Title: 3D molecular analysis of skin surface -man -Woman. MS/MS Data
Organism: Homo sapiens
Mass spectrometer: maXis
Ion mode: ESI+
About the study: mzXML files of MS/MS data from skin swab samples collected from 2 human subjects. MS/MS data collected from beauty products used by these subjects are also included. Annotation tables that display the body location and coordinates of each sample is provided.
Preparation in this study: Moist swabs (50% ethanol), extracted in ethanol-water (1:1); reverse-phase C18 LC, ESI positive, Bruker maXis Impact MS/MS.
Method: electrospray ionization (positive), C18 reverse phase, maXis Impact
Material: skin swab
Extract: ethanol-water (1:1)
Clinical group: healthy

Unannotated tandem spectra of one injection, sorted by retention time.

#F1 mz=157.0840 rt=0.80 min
m_z=93.0479, rel=23
m_z=106.9912, rel=17
m_z=110.9722, rel=27
m_z=111.0330, rel=28
m_z=115.0600, rel=27
m_z=115.9777, rel=19
m_z=116.9744, rel=25
m_z=123.0751, rel=26
m_z=136.9526, rel=21
m_z=141.9541, rel=31
m_z=145.0393, rel=10
m_z=157.0826, rel=100

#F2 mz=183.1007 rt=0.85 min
m_z=97.9709, rel=21
m_z=98.9703, rel=16
m_z=115.9651, rel=15
m_z=117.9648, rel=32
m_z=141.0547, rel=31
m_z=141.9579, rel=100
m_z=142.8974, rel=8
m_z=144.0202, rel=13
m_z=154.1183, rel=12
m_z=156.1401, rel=36
m_z=165.0875, rel=23
m_z=165.1591, rel=7
m_z=181.0853, rel=26
m_z=183.0990, rel=59

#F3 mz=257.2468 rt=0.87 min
m_z=94.9158, rel=22
m_z=116.8627, rel=28
m_z=127.0438, rel=37
m_z=133.9231, rel=36
m_z=163.0758, rel=34
m_z=173.0082, rel=35
m_z=213.9207, rel=30
m_z=216.9297, rel=17
m_z=222.1880, rel=27
m_z=223.1712, rel=24
m_z=229.1545, rel=28
m_z=233.0486, rel=24
m_z=234.0433, rel=24
m_z=241.1454, rel=34
m_z=241.1856, rel=18
m_z=254.9399, rel=23
m_z=255.2292, rel=22
m_z=257.2441, rel=100

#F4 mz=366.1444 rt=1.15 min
m_z=110.9114, rel=88
m_z=131.1026, rel=12
m_z=153.9921, rel=58
m_z=183.0994, rel=65
m_z=183.1452, rel=46
m_z=193.0894, rel=85
m_z=204.8716, rel=100
m_z=215.1245, rel=12
m_z=221.1181, rel=75
m_z=244.0967, rel=40
m_z=252.1002, rel=71
m_z=276.1804, rel=73
m_z=323.1331, rel=29

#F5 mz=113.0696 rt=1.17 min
m_z=108.8210, rel=100

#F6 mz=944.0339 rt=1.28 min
m_z=121.9870, rel=13
m_z=177.1642, rel=13
m_z=337.1027, rel=91
m_z=424.4753, rel=72
m_z=451.8825, rel=98
m_z=483.1830, rel=43
m_z=565.0585, rel=70
m_z=743.4585, rel=100
m_z=743.8493, rel=57
m_z=757.5480, rel=72
m_z=763.1021, rel=76
m_z=774.8472, rel=28
m_z=794.8592, rel=65
m_z=894.8185, rel=61
m_z=931.0502, rel=30

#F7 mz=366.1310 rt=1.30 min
m_z=184.1056, rel=46
m_z=223.0940, rel=51
m_z=236.1247, rel=34
m_z=236.9022, rel=48
m_z=299.2999, rel=61
m_z=300.9032, rel=68
m_z=307.9214, rel=43
m_z=323.2695, rel=100
m_z=364.2351, rel=60

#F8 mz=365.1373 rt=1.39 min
m_z=97.9079, rel=12
m_z=204.0296, rel=12
m_z=215.0549, rel=11
m_z=247.9276, rel=11
m_z=251.1850, rel=12
m_z=263.0084, rel=13
m_z=263.0697, rel=13
m_z=278.1160, rel=10
m_z=305.8609, rel=12
m_z=312.8940, rel=10
m_z=322.6902, rel=11
m_z=325.9161, rel=14
m_z=346.0303, rel=12
m_z=346.8824, rel=10
m_z=349.1474, rel=10
m_z=363.2258, rel=12
m_z=363.2539, rel=12
m_z=365.1365, rel=100

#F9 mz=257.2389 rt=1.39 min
m_z=95.8879, rel=13
m_z=107.0842, rel=91
m_z=109.0997, rel=70
m_z=135.0843, rel=100
m_z=163.0735, rel=87
m_z=214.9207, rel=76
m_z=220.9736, rel=78
m_z=230.9722, rel=83
m_z=241.0994, rel=100
m_z=243.0007, rel=61
m_z=255.2613, rel=89

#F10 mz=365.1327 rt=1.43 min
m_z=149.0241, rel=10
m_z=183.0889, rel=8
m_z=205.0771, rel=7
m_z=211.8589, rel=8
m_z=212.1169, rel=7
m_z=217.1497, rel=7
m_z=245.0681, rel=9
m_z=250.9988, rel=10
m_z=258.1183, rel=7
m_z=264.9355, rel=7
m_z=276.9784, rel=8
m_z=287.9365, rel=8
m_z=303.1169, rel=7
m_z=340.2159, rel=8
m_z=350.0440, rel=7
m_z=360.2726, rel=10
m_z=363.2861, rel=9
m_z=365.1365, rel=100

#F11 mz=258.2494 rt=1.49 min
m_z=82.9838, rel=40
m_z=136.9693, rel=47
m_z=163.0736, rel=55
m_z=169.9694, rel=55
m_z=210.9245, rel=45
m_z=223.2042, rel=95
m_z=228.1647, rel=10
m_z=239.1040, rel=36
m_z=239.2210, rel=59
m_z=242.1390, rel=50
m_z=243.0318, rel=91
m_z=258.2488, rel=100

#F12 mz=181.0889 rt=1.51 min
m_z=76.0562, rel=17
m_z=81.0962, rel=53
m_z=97.9695, rel=100
m_z=100.9302, rel=42
m_z=126.1168, rel=50
m_z=133.0676, rel=54
m_z=133.9024, rel=31
m_z=140.9625, rel=46
m_z=141.0216, rel=13
m_z=141.9554, rel=41
m_z=142.0137, rel=13
m_z=154.1233, rel=23
m_z=157.9620, rel=47
m_z=159.9700, rel=47
m_z=165.0824, rel=18
m_z=174.0361, rel=20
m_z=179.0714, rel=37

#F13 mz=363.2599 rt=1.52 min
m_z=125.8420, rel=46
m_z=164.0789, rel=82
m_z=187.0257, rel=64
m_z=195.1222, rel=100
m_z=223.1296, rel=26
m_z=236.9052, rel=90
m_z=253.9748, rel=92
m_z=280.8743, rel=82
m_z=357.3206, rel=26
m_z=361.0853, rel=80

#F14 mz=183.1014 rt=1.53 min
m_z=89.9429, rel=51
m_z=95.9677, rel=68
m_z=97.9728, rel=87
m_z=100.9282, rel=79
m_z=101.9526, rel=54
m_z=114.9641, rel=59
m_z=141.9596, rel=98
m_z=144.0010, rel=56
m_z=146.9273, rel=57
m_z=156.1418, rel=100
m_z=159.9713, rel=78
m_z=166.0965, rel=75
m_z=170.1275, rel=68
m_z=181.0772, rel=41

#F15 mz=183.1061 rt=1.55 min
m_z=89.9410, rel=15
m_z=94.0394, rel=22
m_z=97.9274, rel=15
m_z=97.9665, rel=20
m_z=100.9342, rel=15
m_z=110.1017, rel=17
m_z=113.9603, rel=25
m_z=117.9820, rel=15
m_z=123.9623, rel=19
m_z=139.9975, rel=24
m_z=140.9883, rel=18
m_z=141.9571, rel=100
m_z=142.9615, rel=17
m_z=156.1386, rel=17
m_z=157.1425, rel=20
m_z=159.9670, rel=28
m_z=166.9698, rel=22
m_z=173.8994, rel=16

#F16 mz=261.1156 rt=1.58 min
m_z=159.0344, rel=50
m_z=191.0703, rel=45
m_z=217.9745, rel=34
m_z=219.0278, rel=38
m_z=237.0460, rel=37
m_z=243.1027, rel=11
m_z=258.9822, rel=34
m_z=259.0751, rel=34
m_z=259.1169, rel=29
m_z=259.1424, rel=17
m_z=259.2545, rel=44
m_z=261.1183, rel=100

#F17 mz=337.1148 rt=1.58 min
m_z=100.9742, rel=41
m_z=153.9379, rel=59
m_z=226.2861, rel=48
m_z=279.1389, rel=68
m_z=284.1996, rel=58
m_z=303.3004, rel=100
m_z=304.0773, rel=94
m_z=314.0141, rel=59

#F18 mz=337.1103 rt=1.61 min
m_z=126.9385, rel=71
m_z=128.9489, rel=100
m_z=244.9935, rel=100
m_z=269.7128, rel=68
m_z=277.2072, rel=85
m_z=333.1530, rel=35

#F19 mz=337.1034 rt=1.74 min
m_z=130.9387, rel=12
m_z=138.0054, rel=16
m_z=148.9342, rel=17
m_z=183.1051, rel=13
m_z=223.0934, rel=12
m_z=230.8844, rel=10
m_z=245.0713, rel=15
m_z=263.0018, rel=13
m_z=264.0099, rel=9
m_z=265.1397, rel=9
m_z=265.9311, rel=6
m_z=275.9724, rel=13
m_z=285.1838, rel=9
m_z=295.1958, rel=9
m_z=317.8919, rel=7
m_z=335.1795, rel=11
m_z=337.1047, rel=100

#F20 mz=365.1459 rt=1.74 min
m_z=107.0862, rel=67
m_z=156.9905, rel=75
m_z=163.8368, rel=52
m_z=183.1105, rel=44
m_z=239.9725, rel=71
m_z=243.0967, rel=64
m_z=260.0663, rel=59
m_z=263.0567, rel=71
m_z=274.8757, rel=67
m_z=293.0215, rel=100
m_z=295.3121, rel=21
m_z=295.9144, rel=29
m_z=310.1783, rel=38

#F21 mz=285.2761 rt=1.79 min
m_z=103.0731, rel=44
m_z=159.0697, rel=43
m_z=177.1086, rel=32
m_z=184.9980, rel=35
m_z=191.1915, rel=46
m_z=212.9148, rel=33
m_z=213.1905, rel=39
m_z=214.9673, rel=39
m_z=216.0191, rel=38
m_z=225.1470, rel=27
m_z=239.2331, rel=26
m_z=240.2316, rel=33
m_z=247.1321, rel=32
m_z=247.2408, rel=36
m_z=251.1597, rel=45
m_z=265.1365, rel=37
m_z=283.1556, rel=37
m_z=285.2793, rel=100

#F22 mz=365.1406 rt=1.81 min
m_z=117.0953, rel=64
m_z=164.1479, rel=51
m_z=204.1320, rel=93
m_z=225.0605, rel=41
m_z=233.0824, rel=43
m_z=269.0041, rel=59
m_z=281.8293, rel=56
m_z=287.7003, rel=54
m_z=314.0428, rel=100
m_z=334.9356, rel=89

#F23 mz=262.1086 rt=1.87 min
m_z=125.0996, rel=92
m_z=130.0769, rel=96
m_z=171.1389, rel=21
m_z=201.8434, rel=77
m_z=206.9082, rel=87
m_z=217.1174, rel=60
m_z=238.9438, rel=100
m_z=259.2548, rel=31

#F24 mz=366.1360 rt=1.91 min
m_z=174.1148, rel=68
m_z=181.0611, rel=57
m_z=209.1156, rel=40
m_z=223.1325, rel=42
m_z=243.1059, rel=47
m_z=266.7072, rel=49
m_z=271.0970, rel=39
m_z=295.0588, rel=33
m_z=302.2614, rel=7
m_z=321.0115, rel=64
m_z=323.1297, rel=57
m_z=335.2412, rel=26
m_z=366.1317, rel=100

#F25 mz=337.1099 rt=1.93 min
m_z=106.9482, rel=48
m_z=118.9179, rel=53
m_z=130.9956, rel=58
m_z=140.8798, rel=100
m_z=142.1252, rel=85
m_z=205.8788, rel=65
m_z=223.0910, rel=68
m_z=225.1022, rel=60
m_z=240.7995, rel=10
m_z=251.1249, rel=75
m_z=267.7648, rel=60
m_z=273.8833, rel=35
m_z=283.3414, rel=75
m_z=300.9135, rel=92
m_z=303.2624, rel=32
m_z=306.2262, rel=10
m_z=332.2670, rel=73
m_z=335.2159, rel=75

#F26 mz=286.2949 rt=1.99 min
m_z=113.0641, rel=19
m_z=172.0513, rel=100
m_z=185.0113, rel=91
m_z=209.0723, rel=79
m_z=226.1065, rel=42
m_z=244.9932, rel=65
m_z=260.9880, rel=91
m_z=265.0260, rel=65
m_z=284.0184, rel=42

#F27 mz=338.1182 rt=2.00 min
m_z=101.9465, rel=85
m_z=136.0668, rel=77
m_z=154.8282, rel=46
m_z=169.8835, rel=100
m_z=181.0584, rel=77
m_z=182.9757, rel=62
m_z=228.8774, rel=27
m_z=230.8479, rel=79
m_z=239.2514, rel=73
m_z=243.0842, rel=79
m_z=276.9816, rel=77
m_z=287.0656, rel=96
m_z=293.0179, rel=85
m_z=293.8020, rel=44
m_z=321.9573, rel=88
m_z=332.6878, rel=79
m_z=335.2048, rel=90
m_z=336.1128, rel=67

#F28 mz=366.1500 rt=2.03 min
m_z=147.8990, rel=86
m_z=223.0912, rel=98
m_z=259.8675, rel=86
m_z=318.8476, rel=100
m_z=359.8840, rel=74
m_z=360.0879, rel=86

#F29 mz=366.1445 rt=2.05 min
m_z=103.0813, rel=9
m_z=156.9732, rel=73
m_z=205.0432, rel=73
m_z=208.9491, rel=60
m_z=235.9935, rel=43
m_z=239.0610, rel=54
m_z=250.2114, rel=69
m_z=257.7831, rel=73
m_z=305.8437, rel=42
m_z=356.2985, rel=48
m_z=360.2580, rel=18
m_z=363.2639, rel=57
m_z=366.1406, rel=100

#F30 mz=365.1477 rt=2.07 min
m_z=209.0843, rel=63
m_z=211.1066, rel=89
m_z=228.0655, rel=91
m_z=250.0918, rel=78
m_z=259.9863, rel=67
m_z=278.9133, rel=87
m_z=293.0524, rel=74
m_z=304.2411, rel=59
m_z=306.0455, rel=76
m_z=307.2620, rel=67
m_z=327.3731, rel=80
m_z=335.0050, rel=72
m_z=338.1123, rel=39
m_z=344.1522, rel=13
m_z=363.2865, rel=63
m_z=363.3282, rel=100

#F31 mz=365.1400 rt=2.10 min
m_z=123.0775, rel=13
m_z=175.1300, rel=13
m_z=205.0969, rel=17
m_z=205.1853, rel=7
m_z=206.8250, rel=11
m_z=233.9976, rel=11
m_z=251.1216, rel=13
m_z=253.1126, rel=6
m_z=254.1206, rel=8
m_z=298.3707, rel=9
m_z=365.1347, rel=100

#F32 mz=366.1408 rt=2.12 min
m_z=158.9266, rel=75
m_z=166.1967, rel=85
m_z=169.0830, rel=77
m_z=192.9265, rel=50
m_z=214.8330, rel=100
m_z=217.0324, rel=52
m_z=217.1761, rel=46
m_z=228.9408, rel=12
m_z=254.1398, rel=56
m_z=261.2681, rel=58
m_z=261.8990, rel=77
m_z=267.9180, rel=63
m_z=291.0623, rel=29
m_z=300.2062, rel=86
m_z=303.1447, rel=46
m_z=314.1344, rel=94
m_z=337.3438, rel=62
m_z=364.3985, rel=83

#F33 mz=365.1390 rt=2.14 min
m_z=98.1011, rel=27
m_z=181.1150, rel=10
m_z=189.1879, rel=21
m_z=199.2056, rel=4
m_z=217.9103, rel=32
m_z=231.8474, rel=23
m_z=243.0970, rel=32
m_z=288.8596, rel=25
m_z=321.8221, rel=27
m_z=345.2312, rel=30
m_z=345.3422, rel=30
m_z=363.2448, rel=39
m_z=365.1338, rel=100

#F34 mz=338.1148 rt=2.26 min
m_z=105.0283, rel=57
m_z=154.9845, rel=77
m_z=155.0762, rel=79
m_z=173.0032, rel=30
m_z=173.1970, rel=33
m_z=189.0756, rel=66
m_z=196.1162, rel=41
m_z=237.1291, rel=80
m_z=244.9967, rel=100
m_z=245.0746, rel=64
m_z=263.0116, rel=57
m_z=276.7170, rel=93
m_z=295.0524, rel=80
m_z=295.0934, rel=51
m_z=304.0153, rel=89
m_z=313.2075, rel=54
m_z=330.1085, rel=54
m_z=338.1122, rel=56

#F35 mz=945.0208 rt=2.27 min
m_z=181.0774, rel=67
m_z=183.1025, rel=70
m_z=663.8870, rel=78
m_z=723.8464, rel=74
m_z=765.0720, rel=100
m_z=821.0986, rel=52
m_z=851.9647, rel=74
m_z=852.8248, rel=67
m_z=945.0092, rel=80

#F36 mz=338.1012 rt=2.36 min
m_z=81.0156, rel=6
m_z=136.0460, rel=16
m_z=158.9267, rel=28
m_z=204.8777, rel=30
m_z=208.9402, rel=29
m_z=260.0695, rel=28
m_z=277.2171, rel=18
m_z=297.0762, rel=28
m_z=298.8731, rel=22
m_z=311.9440, rel=4
m_z=314.8721, rel=20
m_z=320.2242, rel=28
m_z=321.0082, rel=33
m_z=321.6719, rel=25
m_z=338.1060, rel=100

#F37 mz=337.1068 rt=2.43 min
m_z=167.1425, rel=10
m_z=170.9829, rel=14
m_z=197.0595, rel=15
m_z=215.9871, rel=8
m_z=225.0994, rel=9
m_z=227.1226, rel=12
m_z=244.0444, rel=13
m_z=244.9967, rel=18
m_z=253.1035, rel=8
m_z=277.9999, rel=13
m_z=293.1921, rel=18
m_z=296.2811, rel=16
m_z=306.9131, rel=14
m_z=335.0523, rel=14
m_z=335.1506, rel=15
m_z=335.3037, rel=11
m_z=337.1038, rel=100

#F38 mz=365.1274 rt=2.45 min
m_z=78.0919, rel=67
m_z=190.1691, rel=73
m_z=215.0139, rel=48
m_z=251.0808, rel=58
m_z=274.9648, rel=100
m_z=277.0679, rel=32
m_z=278.0196, rel=70
m_z=283.1439, rel=73
m_z=303.0580, rel=48
m_z=304.1956, rel=10
m_z=305.1267, rel=63
m_z=307.2267, rel=78
m_z=326.0417, rel=40
m_z=327.2108, rel=72
m_z=337.2013, rel=33
m_z=338.7931, rel=85
m_z=363.2975, rel=55

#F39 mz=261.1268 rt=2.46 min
m_z=164.9827, rel=100
m_z=203.0896, rel=61
m_z=220.2315, rel=50

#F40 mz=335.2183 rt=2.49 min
m_z=154.9276, rel=74
m_z=206.8254, rel=44
m_z=293.0286, rel=100
m_z=311.1995, rel=89
m_z=331.0821, rel=67
m_z=333.2840, rel=81

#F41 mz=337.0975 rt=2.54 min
m_z=138.0616, rel=63
m_z=164.9777, rel=84
m_z=180.0718, rel=71
m_z=183.0352, rel=67
m_z=198.9023, rel=80
m_z=198.9921, rel=88
m_z=209.0756, rel=67
m_z=225.1144, rel=61
m_z=244.0755, rel=76
m_z=272.0191, rel=80
m_z=278.7471, rel=55
m_z=281.1382, rel=78
m_z=283.2814, rel=73
m_z=299.1625, rel=59
m_z=300.2996, rel=100
m_z=314.1346, rel=61
m_z=324.0289, rel=65
m_z=324.0791, rel=82

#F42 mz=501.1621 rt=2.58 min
m_z=225.1112, rel=33
m_z=233.0944, rel=42
m_z=239.0576, rel=31
m_z=271.1857, rel=37
m_z=272.1732, rel=23
m_z=280.9077, rel=34
m_z=335.2159, rel=32
m_z=337.0916, rel=35
m_z=402.9917, rel=32
m_z=409.9337, rel=23
m_z=445.9784, rel=5
m_z=454.8362, rel=34
m_z=485.1975, rel=27
m_z=501.1563, rel=100

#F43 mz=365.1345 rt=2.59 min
m_z=102.9478, rel=15
m_z=190.9218, rel=13
m_z=233.0882, rel=15
m_z=244.1249, rel=14
m_z=283.0198, rel=24
m_z=305.0153, rel=17
m_z=314.7307, rel=9
m_z=324.1790, rel=19
m_z=324.2256, rel=15
m_z=337.1682, rel=18
m_z=365.1376, rel=100

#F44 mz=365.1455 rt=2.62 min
m_z=126.9204, rel=12
m_z=155.0288, rel=84
m_z=183.0926, rel=78
m_z=233.0638, rel=100
m_z=246.9943, rel=73
m_z=249.1447, rel=84
m_z=269.0167, rel=65
m_z=279.1255, rel=78
m_z=279.9042, rel=92
m_z=295.0793, rel=25
m_z=336.2076, rel=25

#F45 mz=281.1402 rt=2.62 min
m_z=135.0841, rel=98
m_z=149.1090, rel=85
m_z=215.1042, rel=78
m_z=220.1013, rel=76
m_z=223.0938, rel=67
m_z=264.0969, rel=91
m_z=265.0260, rel=100
m_z=279.1240, rel=83
m_z=279.2187, rel=74

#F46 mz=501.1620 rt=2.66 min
m_z=140.0636, rel=30
m_z=144.0656, rel=50
m_z=153.0527, rel=28
m_z=181.0505, rel=34
m_z=196.9950, rel=31
m_z=241.1517, rel=46
m_z=272.1535, rel=37
m_z=275.0638, rel=28
m_z=293.1305, rel=39
m_z=305.1371, rel=28
m_z=315.0981, rel=28
m_z=336.8833, rel=28
m_z=380.0923, rel=34
m_z=383.1328, rel=38
m_z=422.0020, rel=29
m_z=427.0667, rel=43
m_z=445.7556, rel=32
m_z=501.1584, rel=100

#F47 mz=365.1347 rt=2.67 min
m_z=80.9153, rel=12
m_z=193.8454, rel=15
m_z=196.2331, rel=16
m_z=218.0276, rel=4
m_z=223.0851, rel=12
m_z=315.2889, rel=8
m_z=363.1799, rel=13
m_z=363.2520, rel=14
m_z=365.1358, rel=100

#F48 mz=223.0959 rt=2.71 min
m_z=101.8923, rel=34
m_z=121.1049, rel=38
m_z=125.0484, rel=31
m_z=141.9544, rel=30
m_z=154.9249, rel=30
m_z=155.0389, rel=13
m_z=157.0777, rel=29
m_z=170.9645, rel=33
m_z=179.1433, rel=37
m_z=203.0527, rel=40
m_z=221.0741, rel=69
m_z=223.0943, rel=100

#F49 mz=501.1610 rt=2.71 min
m_z=78.0919, rel=21
m_z=147.0456, rel=28
m_z=165.0491, rel=27
m_z=202.1037, rel=24
m_z=236.9971, rel=19
m_z=265.1040, rel=30
m_z=282.0898, rel=22
m_z=283.1411, rel=24
m_z=285.1636, rel=21
m_z=296.1438, rel=32
m_z=300.1476, rel=25
m_z=311.0833, rel=21
m_z=336.1786, rel=35
m_z=344.1186, rel=18
m_z=385.1926, rel=21
m_z=403.4593, rel=42
m_z=410.9983, rel=19
m_z=501.1585, rel=100

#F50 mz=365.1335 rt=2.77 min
m_z=124.0598, rel=12
m_z=125.0238, rel=11
m_z=143.9078, rel=13
m_z=148.0536, rel=15
m_z=167.2090, rel=11
m_z=189.0424, rel=11
m_z=197.0562, rel=9
m_z=203.8075, rel=11
m_z=223.0996, rel=15
m_z=232.9725, rel=9
m_z=249.0032, rel=11
m_z=261.9502, rel=18
m_z=280.1372, rel=13
m_z=293.1335, rel=8
m_z=321.0398, rel=14
m_z=345.1564, rel=9
m_z=363.1611, rel=15
m_z=365.1309, rel=100

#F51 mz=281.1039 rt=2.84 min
m_z=105.0712, rel=40
m_z=109.0977, rel=58
m_z=125.0530, rel=39
m_z=167.0731, rel=34
m_z=187.0831, rel=44
m_z=194.0508, rel=42
m_z=221.0714, rel=54
m_z=223.0408, rel=58
m_z=223.0913, rel=41
m_z=224.0407, rel=43
m_z=235.1046, rel=48
m_z=239.1503, rel=50
m_z=241.0099, rel=44
m_z=242.9171, rel=41
m_z=243.0133, rel=41
m_z=244.0631, rel=45
m_z=269.0728, rel=48
m_z=279.1202, rel=100

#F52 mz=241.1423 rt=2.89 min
m_z=123.0774, rel=28
m_z=138.0473, rel=36
m_z=144.8813, rel=26
m_z=150.1852, rel=34
m_z=167.1112, rel=21
m_z=174.0858, rel=31
m_z=179.1059, rel=30
m_z=185.1250, rel=47
m_z=197.0619, rel=24
m_z=197.1290, rel=31
m_z=207.1428, rel=26
m_z=208.1438, rel=23
m_z=209.1529, rel=37
m_z=223.0967, rel=36
m_z=225.1109, rel=21
m_z=239.0881, rel=31
m_z=239.1266, rel=100
m_z=241.1401, rel=74

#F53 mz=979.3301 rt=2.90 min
m_z=188.0396, rel=20
m_z=260.8081, rel=22
m_z=291.0826, rel=23
m_z=324.1647, rel=24
m_z=342.0208, rel=21
m_z=345.1827, rel=23
m_z=348.1473, rel=20
m_z=386.0406, rel=23
m_z=402.0931, rel=23
m_z=437.0161, rel=25
m_z=499.1548, rel=27
m_z=501.1582, rel=100
m_z=502.1630, rel=49
m_z=515.1382, rel=27
m_z=526.0508, rel=27
m_z=697.0716, rel=25
m_z=763.2501, rel=22
m_z=859.1946, rel=19

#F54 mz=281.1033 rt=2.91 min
m_z=120.0776, rel=45
m_z=169.0933, rel=64
m_z=187.0665, rel=40
m_z=188.0341, rel=57
m_z=191.0484, rel=61
m_z=202.1772, rel=25
m_z=203.1349, rel=30
m_z=221.0888, rel=42
m_z=223.0493, rel=36
m_z=234.1165, rel=28
m_z=247.1007, rel=45
m_z=250.1166, rel=51
m_z=251.8414, rel=37
m_z=253.9431, rel=36
m_z=263.2374, rel=58
m_z=265.1429, rel=42
m_z=279.1148, rel=100
m_z=279.2488, rel=39

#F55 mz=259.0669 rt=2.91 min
m_z=106.0526, rel=63
m_z=107.0861, rel=57
m_z=110.9682, rel=56
m_z=114.0866, rel=63
m_z=123.0820, rel=72
m_z=186.9304, rel=59
m_z=207.1373, rel=100
m_z=218.0187, rel=93
m_z=221.1184, rel=63
m_z=222.0368, rel=72
m_z=239.2022, rel=74
m_z=241.0404, rel=66
m_z=241.0806, rel=90
m_z=241.1458, rel=59
m_z=256.1331, rel=63
m_z=257.0992, rel=62
m_z=257.1311, rel=60
m_z=257.2449, rel=66

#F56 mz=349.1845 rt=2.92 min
m_z=184.8304, rel=10
m_z=185.0838, rel=21
m_z=185.8818, rel=10
m_z=211.0747, rel=20
m_z=212.0837, rel=11
m_z=226.1219, rel=11
m_z=248.7778, rel=10
m_z=251.1215, rel=11
m_z=253.0869, rel=12
m_z=269.1153, rel=11
m_z=293.1167, rel=11
m_z=296.8193, rel=13
m_z=310.0805, rel=11
m_z=311.1410, rel=23
m_z=312.1272, rel=13
m_z=321.0728, rel=11
m_z=324.1114, rel=11
m_z=349.1819, rel=100

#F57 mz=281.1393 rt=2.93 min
m_z=119.0874, rel=78
m_z=141.0690, rel=80
m_z=150.0270, rel=46
m_z=169.0858, rel=66
m_z=170.9648, rel=68
m_z=190.0595, rel=66
m_z=195.1197, rel=68
m_z=200.7847, rel=60
m_z=203.1466, rel=85
m_z=221.0820, rel=57
m_z=222.0787, rel=69
m_z=243.0443, rel=55
m_z=251.0906, rel=100
m_z=263.0796, rel=62
m_z=263.1022, rel=78
m_z=263.1248, rel=58
m_z=265.1423, rel=46
m_z=279.1248, rel=66

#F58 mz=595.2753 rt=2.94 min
m_z=195.8377, rel=44
m_z=251.1260, rel=100
m_z=270.1873, rel=55
m_z=279.1228, rel=37
m_z=281.1416, rel=36
m_z=283.1578, rel=40
m_z=323.1530, rel=43
m_z=337.0989, rel=45
m_z=338.1158, rel=36
m_z=343.1413, rel=37
m_z=353.1982, rel=55
m_z=358.0928, rel=45
m_z=365.1375, rel=66
m_z=426.9398, rel=39
m_z=445.0295, rel=38
m_z=511.1263, rel=39
m_z=547.6609, rel=55
m_z=575.2056, rel=37

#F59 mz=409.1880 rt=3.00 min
m_z=177.1642, rel=27
m_z=184.0732, rel=31
m_z=195.9628, rel=30
m_z=209.0782, rel=39
m_z=235.0737, rel=34
m_z=249.0978, rel=27
m_z=259.0561, rel=45
m_z=277.0082, rel=41
m_z=277.1308, rel=36
m_z=278.1589, rel=32
m_z=330.0792, rel=41
m_z=345.0939, rel=32
m_z=349.2066, rel=31
m_z=366.1178, rel=50
m_z=390.1892, rel=33
m_z=393.1514, rel=28
m_z=393.1869, rel=32
m_z=407.1899, rel=100

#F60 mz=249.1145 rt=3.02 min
m_z=128.0576, rel=40
m_z=130.0496, rel=12
m_z=135.0564, rel=100
m_z=146.1057, rel=12
m_z=147.9423, rel=58
m_z=149.0119, rel=34
m_z=152.0791, rel=45
m_z=157.0827, rel=38
m_z=170.0834, rel=70
m_z=176.9019, rel=42
m_z=187.0719, rel=38
m_z=192.0317, rel=58
m_z=209.1041, rel=53
m_z=211.1323, rel=65
m_z=211.9921, rel=58
